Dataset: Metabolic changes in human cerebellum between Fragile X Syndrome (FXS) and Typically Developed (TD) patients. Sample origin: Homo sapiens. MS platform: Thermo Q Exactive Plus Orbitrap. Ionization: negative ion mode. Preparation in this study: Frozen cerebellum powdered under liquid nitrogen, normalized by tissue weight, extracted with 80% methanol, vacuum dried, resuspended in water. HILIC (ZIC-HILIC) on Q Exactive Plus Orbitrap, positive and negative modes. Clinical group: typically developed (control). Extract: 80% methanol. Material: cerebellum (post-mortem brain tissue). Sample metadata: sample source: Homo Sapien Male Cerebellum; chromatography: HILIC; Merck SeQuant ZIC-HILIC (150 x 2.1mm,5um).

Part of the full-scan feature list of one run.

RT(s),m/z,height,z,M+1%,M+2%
363,106.040,1.7e6,1,6,-
363,107.035,5.7e5,-,-,-
363,83.024,3.6e5,-,-,-
363,132.056,3.6e5,-,-,-
363,145.051,3.0e5,-,-,-
363,143.107,2.9e5,-,-,-
364,93.033,1.4e6,-,-,-
364,94.979,7.5e5,-,-,-
366,189.040,6.0e5,1,9,-
367,166.053,1.1e6,-,-,-
367,283.079,5.5e5,-,-,-
368,117.928,5.1e5,-,-,-
371,106.040,1.2e6,1,7,-
371,107.035,5.1e5,-,-,-
371,143.107,3.5e5,-,-,-
371,145.051,2.7e5,-,-,-
374,189.087,6.5e5,1,8,-
376,243.062,7.8e5,1,12,2
377,115.075,5.2e5,-,-,-
379,185.092,4.5e5,1,12,-
382,143.107,3.1e5,-,-,-
383,117.927,5.2e5,-,-,-
383,214.021,4.2e5,1,6,-
383,107.035,3.3e5,-,-,-
385,151.025,1.1e7,1,6,-
385,89.023,1.7e6,-,-,-
386,250.951,2.1e6,-,-,-
386,117.928,4.8e5,-,-,-
389,116.071,7.3e6,1,5,-
389,143.107,3.5e5,-,-,-
392,152.995,5.7e5,-,-,-
395,89.023,1.5e6,-,-,-
396,117.927,4.8e5,-,-,-
398,258.182,7.2e5,1,15,-
399,94.979,7.3e5,-,-,-
402,80.964,3.2e5,-,-,-
405,114.055,4.0e6,1,6,-
405,134.894,6.5e5,-,-,-
405,145.061,6.4e5,1,6,-
406,94.979,7.6e5,-,-,-
406,100.932,2.7e5,-,-,-
408,115.075,5.5e5,-,-,-
408,133.991,2.9e5,-,-,-
409,245.114,1.2e6,1,12,1
409,179.055,8.4e5,-,-,-
409,187.108,7.9e5,1,10,-
409,219.098,7.0e5,1,12,-
409,236.002,6.8e5,1,5,-
409,217.991,3.7e5,-,-,-
409,227.103,3.3e5,-,-,-
409,345.040,2.8e5,1,11,4
409,279.992,3.9e5,1,10,-
411,180.066,8.7e6,1,10,-
411,194.905,8.7e5,-,-,-
411,105.018,5.9e5,-,-,-
411,383.123,4.0e5,1,22,3
412,151.060,2.2e6,1,6,-
412,250.986,5.3e5,-,-,-
412,202.048,2.9e5,-,-,-
412,149.045,2.7e5,-,-,-
413,259.130,1.8e6,1,12,1
413,359.056,3.1e5,-,-,-
415,143.107,3.4e5,-,-,-
415,316.024,3.1e5,1,13,-
415,274.998,2.9e5,-,-,-
416,93.033,1.4e6,-,-,-
416,216.099,8.4e5,1,9,-
416,175.072,8.0e5,1,7,-
416,117.927,5.0e5,-,-,-
416,146.024,2.7e5,-,-,-
421,143.107,3.2e5,-,-,-
424,94.979,7.5e5,1,6,-
424,117.927,4.8e5,-,-,-
425,166.053,9.3e5,-,-,-
425,283.079,6.3e5,1,9,2
427,89.023,1.6e6,-,-,-
427,115.075,5.6e5,-,-,-
428,134.894,3.7e5,-,-,-
431,222.098,2.7e5,-,-,-
432,135.029,8.8e6,1,4,1
432,205.082,6.8e5,-,-,-
432,246.110,4.6e5,1,10,-
434,117.927,4.3e5,-,-,-
434,383.115,3.7e5,1,15,5
438,167.020,3.4e6,1,6,1
438,89.023,1.3e6,-,-,-
438,335.050,4.6e5,1,9,-
438,165.005,4.2e5,1,6,-
438,272.173,3.0e5,1,12,-
438,266.947,7.0e5,-,-,-
443,89.023,1.4e6,-,-,-
445,244.167,8.4e5,1,12,-
447,143.107,3.1e5,-,-,-
447,245.043,1.8e6,-,-,-
448,106.040,3.9e5,-,-,-
451,252.055,2.9e5,1,9,5
453,94.979,6.8e5,-,-,-
453,143.107,3.5e5,-,-,-
454,134.894,2.3e7,-,-,-
454,136.891,8.4e6,-,-,-
454,181.071,7.0e6,1,7,1
454,217.048,6.6e6,1,7,33
454,135.894,2.5e6,1,7,35
454,96.969,1.6e6,1,1,40
454,153.868,1.2e6,-,-,-
454,132.899,1.2e6,-,-,-
454,155.865,8.1e5,-,-,-
454,172.842,3.1e5,-,-,-
454,174.839,3.1e5,-,-,-
454,165.836,3.0e5,-,-,-
456,247.040,5.0e5,1,9,-
456,226.996,4.1e5,1,7,-
460,275.054,5.1e5,1,9,35
460,115.075,5.0e5,-,-,-
462,80.964,2.7e5,-,-,-
463,232.094,4.6e5,1,11,-
463,290.089,3.0e5,1,11,-
464,161.056,5.1e5,-,-,-
464,115.075,5.1e5,-,-,-
464,272.063,3.3e5,1,8,-
464,106.040,3.3e5,-,-,-
467,116.927,4.5e6,-,-,-
467,94.979,7.0e5,-,-,-
468,302.073,7.5e5,1,10,-
469,194.905,5.4e5,-,-,-
469,308.099,1.8e6,1,12,2
470,166.053,6.5e5,-,-,-
470,254.015,2.7e5,1,10,-
472,118.050,4.5e6,1,4,-
472,245.114,2.4e6,1,10,1
472,100.932,3.1e5,-,-,-
472,155.975,3.0e5,-,-,-
472,358.136,2.9e5,1,13,4
472,242.052,2.8e5,1,5,-
472,298.115,7.0e5,1,12,2
473,88.039,1.8e6,-,-,-
473,191.067,1.2e6,1,6,-
473,129.091,7.4e5,-,-,-
473,115.075,5.3e5,-,-,-
473,175.072,4.4e5,1,7,-
475,89.023,1.3e6,-,-,-
476,154.061,1.4e6,1,8,-
476,227.992,5.0e5,-,-,-
477,94.979,7.4e5,-,-,-
480,165.040,1.5e7,1,6,-
480,129.091,7.5e5,-,-,-
480,152.043,2.7e5,-,-,-
482,130.061,1.6e7,1,4,-
482,89.042,8.6e5,1,14,-
482,283.114,8.2e5,1,8,-
482,261.132,6.2e5,1,10,-
482,387.165,1.8e6,1,13,2
482,229.987,6.9e5,-,-,-
483,318.096,2.4e6,1,10,2
483,171.006,2.1e6,1,4,-
483,256.096,5.0e5,1,8,2
483,197.021,4.5e5,-,-,-
483,127.050,2.7e5,-,-,-
485,88.039,2.2e7,-,-,-
485,112.050,2.8e6,1,5,-
485,106.040,6.2e5,-,-,-
485,310.126,3.6e5,1,15,2
486,218.078,6.1e5,1,8,-
486,211.082,5.1e5,1,9,-
488,231.098,3.2e6,1,10,1
489,298.114,2.9e5,1,13,-
489,325.126,4.9e5,1,13,3
490,278.982,4.1e5,1,9,-
491,346.056,4.3e5,1,9,-
492,195.050,3.7e6,1,7,2
492,100.932,6.8e5,-,-,-
492,182.986,6.2e5,-,-,-
492,200.997,6.0e5,-,-,-
492,202.072,5.7e5,1,8,-
492,115.920,3.9e5,-,-,-
492,131.045,3.7e5,-,-,-
493,127.050,1.1e6,1,5,-
493,244.987,4.2e5,-,-,-
493,292.059,2.7e5,1,7,-
495,145.061,2.1e7,1,6,1
495,89.023,1.3e6,-,-,-
495,115.075,5.9e5,-,-,-
495,80.964,2.8e5,-,-,-
498,124.006,2.2e7,1,0,5
498,125.010,5.1e5,-,-,-
498,87.007,3.1e5,-,-,-
499,175.024,2.0e7,1,6,1
499,300.040,1.8e6,1,8,4
499,249.022,1.0e6,1,4,9
499,174.016,4.7e5,-,-,-
499,115.003,3.5e5,-,-,-
499,121.028,3.2e5,-,-,-
499,351.057,2.9e5,1,15,-
499,274.950,2.3e6,-,-,-
500,93.033,1.5e6,-,-,-
500,89.023,1.3e6,-,-,-
500,218.067,1.3e6,1,10,-
500,94.979,9.2e5,-,-,-
500,128.034,6.1e5,-,-,-
500,115.075,5.6e5,-,-,-
500,316.035,2.8e5,1,11,-
501,271.004,5.7e5,1,3,1
502,254.015,4.7e5,1,8,1
503,223.932,3.4e5,-,-,-
505,131.045,1.7e6,-,-,-
506,94.979,9.9e5,-,-,-
506,134.894,3.7e5,-,-,-
509,106.040,7.6e5,-,-,-
509,128.034,5.4e5,-,-,-
509,102.055,3.1e5,-,-,-
509,107.035,2.9e5,-,-,-
511,166.053,5.3e5,-,-,-
511,117.928,4.3e5,-,-,-
512,161.045,7.9e5,-,-,-
513,188.056,1.5e7,1,8,1
513,104.034,1.4e6,-,-,-
515,161.056,3.1e5,-,-,-
515,144.066,2.7e5,-,-,-
515,287.982,1.9e6,1,10,2
516,74.023,5.0e5,-,-,-
518,194.905,1.0e6,-,-,-
518,165.018,3.6e5,-,-,-
518,121.028,3.3e5,-,-,-
518,80.964,2.8e5,-,-,-
519,104.034,2.0e6,1,4,-
519,129.091,8.2e5,-,-,-
519,100.932,5.9e5,-,-,-
519,295.094,3.9e5,1,12,1
519,406.002,3.4e5,1,22,5
519,115.920,2.9e5,1,12,-
520,306.077,3.9e6,1,10,4
521,245.971,4.0e6,-,-,-
521,183.970,3.0e6,1,3,3
521,201.981,1.2e6,1,3,-
521,74.023,8.3e5,-,-,-
521,315.081,4.6e5,-,-,-
521,227.960,3.2e5,-,-,-
521,246.971,3.2e5,1,28,-
521,184.970,3.1e5,-,-,-
521,188.067,3.0e5,-,-,-
521,382.101,4.7e5,-,-,-
522,112.050,4.3e5,-,-,-
522,313.974,1.6e6,1,12,-
524,146.045,5.2e7,1,6,1
524,214.048,1.3e7,1,5,1
524,102.055,3.3e6,1,4,-
524,88.039,1.4e6,-,-,-
524,115.075,6.0e5,-,-,-
524,168.027,4.1e5,-,-,-
524,349.019,3.9e5,1,10,38
524,429.105,3.0e5,1,11,-
524,219.976,2.8e5,-,-,-
524,78.958,2.8e5,-,-,-
524,273.966,3.5e6,-,-,-
525,128.034,4.1e6,1,7,-
525,74.023,9.2e5,-,-,-
526,174.032,9.9e5,-,-,-
526,274.967,3.6e5,1,20,-
526,174.029,3.5e5,-,-,-
528,174.048,1.3e6,-,-,-
528,89.023,1.2e6,-,-,-
528,129.091,7.8e5,-,-,-
528,115.002,5.3e5,-,-,-
528,146.051,3.5e5,-,-,-
529,96.968,1.2e6,-,-,-
529,156.029,8.0e5,1,5,-
529,175.037,7.0e5,-,-,-
529,91.021,2.7e5,-,-,-
531,174.040,1.7e8,1,7,1
531,130.050,5.5e6,1,5,-
531,244.059,1.5e6,-,-,-
531,114.018,1.2e6,1,7,-
531,182.058,1.1e6,-,-,-
531,143.107,3.8e5,-,-,-
531,335.003,2.8e5,1,5,41
532,115.003,5.7e5,-,-,-
532,112.039,5.0e5,-,-,-
534,88.039,1.8e6,-,-,-
535,216.135,4.9e5,1,13,-
536,205.960,1.8e6,1,5,35
536,320.988,5.3e5,1,4,38
538,132.029,1.8e7,1,4,-
538,206.958,3.0e5,-,-,-
538,239.115,1.1e6,1,11,1
539,143.975,5.4e5,-,-,-
539,100.932,3.0e5,-,-,-
539,115.920,2.8e5,-,-,-
540,231.955,1.3e6,-,-,-
540,287.050,2.9e5,1,10,2
541,246.146,3.7e5,1,13,-
542,217.083,1.8e6,1,9,-
542,115.075,6.1e5,-,-,-
544,317.009,4.7e5,1,13,4
545,273.038,4.9e5,-,-,-
548,247.094,9.9e5,1,10,1
550,166.053,4.8e5,-,-,-
550,106.040,4.4e5,-,-,-
550,134.894,3.6e5,-,-,-
551,94.979,8.3e5,-,-,-
552,114.933,2.7e5,-,-,-
554,117.018,5.6e6,1,5,1
554,147.029,1.3e6,1,7,-
554,73.028,3.0e5,-,-,-
555,115.075,5.6e5,-,-,-
555,243.099,3.2e5,1,11,-
558,117.928,5.5e5,-,-,-
558,258.039,4.8e5,1,6,-
560,166.053,4.8e5,1,7,-
563,106.040,1.5e6,-,-,-
563,107.035,6.1e5,-,-,-
563,145.051,4.0e5,-,-,-
563,83.024,3.4e5,-,-,-
563,132.056,2.8e5,-,-,-
564,274.105,7.6e5,1,11,-
567,106.040,7.9e5,-,-,-
567,239.016,5.8e5,1,7,1
569,202.119,4.8e5,1,10,-
569,143.107,3.8e5,-,-,-
569,229.083,3.1e5,1,9,-
569,171.040,3.0e5,1,7,-
570,203.067,3.9e5,-,-,-
571,140.011,2.9e6,1,2,1
571,260.089,5.8e5,1,10,1
572,232.130,5.2e5,1,11,-
573,233.078,1.4e6,1,9,-
573,239.937,2.9e5,-,-,-
574,194.905,1.3e6,-,-,-
577,96.968,2.5e6,-,-,-
580,94.979,6.7e5,-,-,-
580,201.051,2.9e5,-,-,-
580,121.028,2.7e5,-,-,-
582,296.820,8.4e5,1,20,6
582,219.062,7.5e5,1,10,-
583,314.906,3.2e5,-,-,-
585,333.060,2.9e6,1,10,2
585,292.924,9.9e5,-,-,-
585,106.040,7.3e5,-,-,-
585,216.928,3.0e5,-,-,-
585,133.991,2.8e5,-,-,-
585,246.073,4.0e5,-,-,-
586,196.894,2.2e7,-,-,-
586,194.946,7.1e6,-,-,-
586,176.935,3.5e6,-,-,-
586,178.884,3.3e6,-,-,-
586,78.958,2.7e6,-,-,-
586,197.894,2.6e6,1,13,2
586,194.900,1.1e6,-,-,-
586,179.884,3.8e5,1,11,-
586,221.060,3.8e5,-,-,-
586,423.162,3.7e5,1,18,4
586,225.061,3.1e5,1,9,-
586,135.029,3.1e5,-,-,-
586,409.146,2.8e5,1,20,5
586,288.132,2.8e5,1,12,-
587,179.055,1.3e7,1,7,1
587,277.033,2.1e6,1,7,2
587,198.893,6.5e5,-,-,-
587,161.045,4.7e5,-,-,-
587,254.913,3.4e5,-,-,-
589,278.982,1.8e6,1,9,2
589,115.002,5.8e5,1,5,-
589,259.023,4.0e5,1,8,-
589,260.125,3.2e5,-,-,-
589,274.873,2.9e5,-,-,-
590,133.013,7.9e6,1,5,1
590,143.107,3.8e5,-,-,-
593,121.028,2.7e5,-,-,-
596,143.107,3.6e5,-,-,-
598,93.033,1.4e6,-,-,-
598,115.075,5.9e5,1,9,-
598,274.141,7.0e5,1,12,1
602,203.067,4.5e5,1,8,-
602,117.927,4.1e5,-,-,-
603,166.053,3.5e5,-,-,-
605,106.040,8.6e5,1,6,-
605,107.035,2.9e5,-,-,-
614,106.040,7.7e5,-,-,-
615,117.928,4.6e5,-,-,-
618,107.035,4.3e5,-,-,-
618,90.932,2.9e5,-,-,-
623,89.023,9.3e5,-,-,-
625,143.107,3.5e5,-,-,-
626,401.061,6.3e5,1,13,3
627,303.084,7.0e6,1,12,2
627,403.009,4.7e6,1,21,3
627,285.073,1.6e6,1,12,2
627,94.979,5.4e5,-,-,-
627,151.037,4.0e5,2,14,-
628,106.040,9.0e5,1,4,-
628,107.035,2.7e5,-,-,-
631,117.928,5.0e5,-,-,-
633,96.968,1.3e6,-,-,-
633,94.979,5.9e5,-,-,-
639,259.023,4.4e6,1,6,2
639,358.948,1.1e6,1,15,2
643,115.075,5.7e5,-,-,-
644,94.979,5.2e5,-,-,-
644,166.053,4.2e5,-,-,-
644,143.107,3.2e5,-,-,-
646,106.040,6.1e5,1,6,-
